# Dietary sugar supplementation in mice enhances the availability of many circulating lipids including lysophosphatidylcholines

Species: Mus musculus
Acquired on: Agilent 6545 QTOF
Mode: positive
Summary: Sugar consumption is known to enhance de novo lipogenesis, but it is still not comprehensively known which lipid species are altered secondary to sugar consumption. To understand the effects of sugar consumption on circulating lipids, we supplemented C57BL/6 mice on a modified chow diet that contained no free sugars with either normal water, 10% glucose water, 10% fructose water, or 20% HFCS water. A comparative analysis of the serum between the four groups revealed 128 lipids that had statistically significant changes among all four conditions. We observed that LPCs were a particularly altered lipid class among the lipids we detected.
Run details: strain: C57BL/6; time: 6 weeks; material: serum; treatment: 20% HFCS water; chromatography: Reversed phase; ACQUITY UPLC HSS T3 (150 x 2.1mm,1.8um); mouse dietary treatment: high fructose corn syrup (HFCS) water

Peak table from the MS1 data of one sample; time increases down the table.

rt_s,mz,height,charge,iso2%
214,293.2,2.6e2,-,-
214,716.4,1.7e3,-,-
214,704.5,1.2e3,1,-
214,848.5,3.8e2,-,-
214,483.4,2.6e2,-,-
215,672.4,1.5e3,1,-
215,253.2,6.7e2,-,-
215,516.3,3.5e2,-,-
215,892.5,2.8e2,-,-
216,572.4,4.1e2,-,-
217,660.5,1.5e3,1,-
217,214.9,3.1e2,-,-
217,512.3,7.1e2,-,-
218,301.2,4.0e2,-,-
219,588.8,2.6e2,-,-
219,502.4,4.6e2,-,-
220,296.3,9.4e2,-,-
220,628.4,8.9e2,1,-
220,550.3,3.9e2,-,-
220,515.4,1.6e3,-,-
221,590.3,1.5e3,1,-
221,566.3,4.5e2,-,-
221,501.4,1.6e3,-,-
221,530.4,2.6e2,-,-
222,268.3,1.5e3,1,-
222,442.4,7.5e2,-,-
222,766.3,7.0e2,-,-
222,516.4,6.5e2,-,-
222,585.4,2.8e2,-,-
224,584.4,5.6e2,-,-
224,620.4,4.6e2,-,-
224,578.4,3.8e2,-,-
225,284.3,4.3e2,-,-
225,542.3,5.0e2,-,-
226,543.3,3.0e2,-,-
227,333.3,7.1e2,-,-
227,523.4,4.6e2,-,-
227,540.3,3.8e2,-,-
228,573.4,8.7e2,-,-
228,242.9,3.8e2,-,-
229,792.1,9.4e2,1,-
229,814.1,8.5e2,1,-
229,615.2,5.4e2,-,-
229,412.9,3.5e2,-,-
229,576.4,5.7e2,-,-
230,448.3,4.3e2,-,-
230,763.3,1.2e3,1,-
230,530.4,3.1e2,-,-
231,614.2,1.2e3,-,-
231,777.3,5.7e2,-,-
231,265.3,4.6e2,-,-
232,527.3,1.3e3,-,-
232,749.3,1.2e3,1,-
232,676.2,3.0e2,-,-
232,588.8,2.9e2,-,-
232,571.4,3.7e2,-,-
233,175.1,6.8e2,-,-
233,554.3,4.5e2,-,-
233,511.4,2.5e2,-,-
233,532.4,4.8e2,-,-
233,362.3,4.5e2,-,-
234,617.4,6.8e2,-,-
234,618.4,4.4e2,-,-
234,1159.5,3.6e2,-,-
235,242.9,3.9e2,-,-
235,760.5,3.6e2,-,-
236,424.3,5.7e2,-,-
236,742.4,5.6e2,1,-
236,467.4,5.4e2,-,-
236,756.4,3.0e2,-,-
237,742.3,8.0e2,-,-
237,562.4,7.6e2,-,-
237,486.4,3.4e2,-,-
237,655.3,1.1e3,1,-
238,748.8,1.1e3,-,-
238,1320.7,3.7e2,-,-
238,488.4,3.8e2,-,-
239,568.4,3.5e2,-,-
239,483.3,3.5e2,-,-
240,423.3,8.7e2,-,-
240,258.3,5.4e2,-,-
240,444.3,4.0e2,-,-
241,718.3,1.3e3,1,-
242,482.3,1.0e3,-,-
243,740.3,3.2e2,-,-
243,916.2,3.2e2,-,-
244,502.3,5.9e2,-,-
244,258.3,5.0e2,-,-
245,379.3,1.4e3,1,-
245,474.1,4.5e2,-,-
245,372.3,3.4e2,-,-
245,892.5,3.0e2,-,-
246,804.5,4.2e2,-,-
246,466.4,3.3e2,-,-
247,503.3,7.5e2,-,-
247,524.4,4.2e2,-,-
247,401.3,4.1e2,-,-
248,1496.6,2.6e2,-,-
248,357.3,3.7e2,-,-
249,548.3,5.7e2,-,-
249,422.4,4.6e2,-,-
249,425.8,3.2e2,-,-
249,534.3,7.6e2,1,-
249,850.5,4.1e2,-,-
252,447.2,7.8e2,-,-
252,1078.8,4.1e2,-,-
252,480.3,4.0e2,-,-
253,529.4,3.5e2,-,-
253,588.8,3.3e2,-,-
253,1320.7,4.3e2,-,-
253,151.1,3.4e2,-,-
253,1474.7,3.3e2,-,-
254,308.3,3.6e2,-,-
254,478.3,1.4e3,1,-
254,501.4,4.1e2,-,-
254,313.2,2.3e2,-,-
256,898.6,4.7e2,-,-
256,214.9,3.7e2,-,-
257,760.5,2.8e2,-,-
257,412.9,3.8e2,-,-
258,247.2,5.0e2,-,-
259,683.4,3.1e2,-,-
260,854.6,6.1e2,-,-
262,661.9,4.5e2,-,-
262,661.4,3.8e2,-,-
263,760.5,3.1e2,-,-
263,302.3,4.4e2,-,-
264,810.6,8.8e2,1,-
264,284.3,6.0e2,-,-
264,508.3,1.5e3,1,-
264,543.4,5.9e2,-,-
264,1496.6,4.1e2,-,-
264,283.3,4.1e2,-,-
265,990.7,3.7e2,-,-
265,456.2,3.6e2,-,-
265,431.2,3.6e2,-,-
266,639.4,5.5e2,-,-
266,732.5,4.0e2,-,-
266,529.4,1.0e3,-,-
267,327.1,5.7e2,-,-
267,1474.7,2.9e2,-,-
267,704.9,2.8e2,-,-
267,337.3,3.8e2,-,-
268,766.5,9.1e2,-,-
268,283.3,4.8e2,-,-
268,327.4,4.0e2,-,-
268,639.9,4.0e2,-,-
268,588.8,3.3e2,-,-
268,572.4,2.6e2,-,-
268,394.3,9.0e2,-,-
268,515.4,8.5e2,1,-
268,688.5,6.4e2,-,-
268,617.4,4.9e2,-,-
268,617.9,4.4e2,-,-
268,530.4,3.6e2,-,-
269,326.4,9.5e2,-,-
270,543.4,6.6e2,-,-
270,767.5,4.6e2,-,-
270,416.4,4.5e2,-,-
270,460.5,3.9e2,-,-
270,760.5,2.9e2,-,-
270,354.3,9.5e2,-,-
271,499.3,4.0e2,-,-
271,518.3,4.7e2,-,-
271,543.5,3.6e2,-,-
272,595.4,6.2e2,-,-
272,473.5,4.7e2,-,-
272,689.5,2.9e2,-,-
272,330.3,8.3e2,-,-
272,459.5,8.2e2,-,-
273,722.5,1.2e3,-,-
273,704.9,3.2e2,-,-
275,595.9,4.7e2,-,-
275,892.5,3.2e2,-,-
276,760.5,3.2e2,-,-
276,723.5,5.4e2,-,-
277,644.5,1.2e3,1,-
277,287.2,5.4e2,-,-
278,369.1,1.3e3,1,-
278,573.4,6.5e2,-,-
278,286.3,3.2e2,-,-
278,491.2,1.7e3,-,-
278,573.9,4.8e2,-,-
279,370.2,8.0e2,-,-
279,610.8,3.4e2,-,-
280,562.3,1.4e3,1,-
280,579.3,5.2e2,-,-
280,672.4,4.6e2,-,-
280,293.1,5.1e2,-,-
281,655.3,1.2e3,1,-
281,551.8,4.9e2,-,-
281,1084.7,3.5e2,-,-
281,383.1,7.5e2,-,-
281,492.2,4.0e2,-,-
282,533.3,1.4e3,1,-
282,250.1,5.9e2,-,-
282,600.5,1.7e3,1,-
282,412.9,4.4e2,-,-
282,1085.7,3.0e2,-,-
283,848.5,4.5e2,-,-
283,551.3,7.4e2,-,-
283,370.2,7.4e2,-,-
284,529.4,3.7e2,-,-
284,638.8,2.6e2,-,-
285,1040.6,5.6e2,1,-
285,529.8,3.9e2,-,-
285,214.9,3.2e2,-,-
285,1342.7,2.9e2,-,-
285,400.3,6.6e2,-,-
286,557.4,6.7e2,-,-
286,1166.7,2.9e2,-,-
287,390.9,3.7e2,-,-
288,399.4,3.5e2,-,-
288,454.3,1.2e3,-,-
288,283.3,7.5e2,-,-
288,638.8,2.9e2,-,-
289,313.3,8.4e2,-,-
289,279.3,7.4e2,-,-
290,455.3,3.2e2,-,-
290,591.4,8.7e2,-,-
291,996.6,8.7e2,1,-
291,484.4,3.0e2,-,-
292,507.3,3.2e2,-,-
292,425.2,3.9e2,-,-
293,499.3,1.3e3,-,-
293,588.8,2.7e2,-,-
293,528.4,3.3e2,-,-
296,185.1,4.0e2,-,-
296,521.3,3.0e2,-,-
297,952.6,9.1e2,1,-
297,547.4,5.1e2,-,-
297,534.3,3.5e2,-,-
297,1068.2,3.2e2,-,-
298,694.3,1.6e3,1,-
298,478.3,6.9e2,-,-
298,716.3,5.2e2,-,-
298,892.2,5.0e2,-,-
299,502.4,1.5e3,1,-
299,544.3,7.3e2,-,-
299,390.9,2.8e2,-,-
300,572.4,3.1e2,-,-
300,909.6,5.3e2,-,-
303,588.8,2.6e2,-,-
304,424.4,1.8e3,-,-
304,407.3,3.0e2,-,-
304,908.6,9.4e2,-,-
304,284.3,4.3e2,-,-
304,429.3,3.0e2,-,-
305,748.8,1.1e3,-,-
305,239.1,5.3e2,-,-
305,363.3,4.1e2,-,-
306,864.5,1.0e3,1,-
306,425.4,5.0e2,-,-
306,286.3,4.3e2,-,-
306,580.4,1.5e3,1,-
306,458.3,9.7e2,1,-
306,902.8,3.1e2,-,-
306,1078.8,2.9e2,-,-
306,380.3,9.2e2,-,-
306,548.4,4.1e2,-,-
306,1298.7,3.8e2,-,-
306,610.8,2.9e2,-,-
307,528.4,4.1e2,-,-
307,748.8,9.8e2,-,-
308,425.4,4.7e2,-,-
308,283.3,1.2e3,-,-
308,892.5,3.5e2,-,-
309,563.6,3.5e2,-,-
310,820.5,7.2e2,-,-
310,414.3,4.7e2,-,-
310,688.5,4.0e2,-,-
311,476.3,5.9e2,-,-
311,195.1,4.3e2,-,-
311,652.2,4.0e2,-,-
312,821.5,6.3e2,-,-
312,672.4,3.2e2,-,-
313,312.3,7.1e2,-,-
314,313.3,5.5e2,-,-
314,644.5,5.4e2,-,-
314,1320.7,2.9e2,-,-
315,990.7,3.1e2,-,-
316,776.5,7.2e2,-,-
316,482.3,6.1e2,-,-
316,253.3,3.7e2,-,-
316,610.8,3.5e2,-,-
316,412.9,2.9e2,-,-
317,594.4,8.7e2,-,-
317,702.5,7.2e2,1,-
317,520.3,2.7e2,-,-
318,321.2,1.8e3,1,-
318,902.8,2.6e2,-,-
318,1166.7,3.0e2,-,-
319,299.3,4.4e2,-,-
319,1276.7,4.0e2,-,-
319,672.4,2.9e2,-,-
319,658.5,1.3e3,1,-
319,777.5,4.1e2,-,-
319,412.9,3.1e2,-,-
320,572.4,6.6e2,1,-
320,526.4,2.5e2,-,-
321,595.4,4.2e2,-,-
321,936.6,3.3e2,-,-
321,600.5,7.0e2,-,-
321,902.8,3.4e2,-,-
322,721.3,4.4e2,-,-
322,918.2,4.1e2,-,-
323,283.3,8.9e2,-,-
323,742.3,4.1e2,-,-
323,184.1,1.7e3,-,-
323,720.3,1.2e3,-,-
323,504.3,4.7e2,-,-
324,412.4,3.1e2,-,-
325,936.6,3.2e2,-,-
325,908.6,2.7e2,-,-
325,732.4,5.8e2,1,-
326,293.3,1.2e3,-,-
326,615.5,6.2e2,-,-
326,760.5,4.3e2,-,-
327,864.5,2.8e2,-,-
327,638.8,4.6e2,-,-
327,572.4,3.6e2,-,-
328,892.5,3.5e2,-,-
328,557.4,3.1e2,-,-
328,283.3,1.1e3,-,-
329,614.5,1.7e3,-,-
329,556.4,8.6e2,-,-
329,688.4,4.6e2,-,-
329,990.7,2.9e2,-,-
330,521.3,3.7e2,-,-
330,610.8,3.4e2,-,-
331,1166.7,2.9e2,-,-
332,283.3,1.1e3,-,-
334,328.4,8.1e2,-,-
336,214.9,3.9e2,-,-
336,360.4,5.7e2,-,-
336,1342.7,2.7e2,-,-
337,512.4,9.0e2,-,-
338,600.5,3.5e2,-,-
338,480.3,1.7e3,1,-
338,299.3,4.3e2,-,-
338,1298.7,4.0e2,-,-
338,638.8,3.5e2,-,-
338,990.7,3.0e2,-,-
338,572.4,2.9e2,-,-
338,1166.7,2.7e2,-,-
339,321.2,1.8e3,1,-
339,390.9,3.0e2,-,-
340,412.9,3.1e2,-,-
340,440.4,2.6e2,-,-
340,497.3,2.7e2,-,-
341,468.4,8.9e2,-,-
341,804.5,5.4e2,-,-
342,480.3,2.8e2,-,-
342,469.4,2.7e2,-,-
345,748.8,9.4e2,-,-
345,556.4,4.0e2,-,-
345,588.8,2.6e2,-,-
345,1166.7,3.4e2,-,-
345,610.8,2.7e2,-,-
345,572.4,2.5e2,-,-
346,892.5,3.7e2,-,-
347,770.8,9.8e2,-,-
347,283.3,1.3e3,-,-
347,336.3,7.9e2,-,-
347,376.3,2.7e2,-,-
348,510.4,5.9e2,-,-
348,314.2,5.8e2,-,-
348,286.3,4.3e2,-,-
348,814.8,3.9e2,-,-
348,424.4,7.7e2,-,-
349,908.6,3.0e2,-,-
350,1342.7,2.7e2,-,-
351,438.4,1.6e3,-,-
351,512.4,6.4e2,-,-
351,412.9,3.9e2,-,-
351,616.5,3.2e2,-,-
351,548.4,1.3e3,1,-
351,281.2,1.2e3,-,-
351,293.3,8.4e2,-,-
351,748.8,8.2e2,-,-
351,792.8,6.4e2,-,-
351,214.9,2.7e2,-,-
352,257.3,3.3e2,-,-
354,314.3,3.7e2,-,-
355,283.3,1.0e3,-,-
355,1320.7,3.9e2,-,-
356,864.5,3.5e2,-,-
356,380.3,3.2e2,-,-
357,716.4,4.3e2,-,-
357,610.8,4.2e2,-,-
358,748.8,9.0e2,-,-
358,439.4,4.9e2,-,-
358,214.9,3.1e2,-,-
358,990.7,3.6e2,-,-
358,588.8,2.9e2,-,-
359,468.4,6.4e2,-,-
359,572.4,3.4e2,-,-
359,283.3,1.4e3,-,-
359,357.4,7.6e2,-,-
359,421.4,4.5e2,-,-
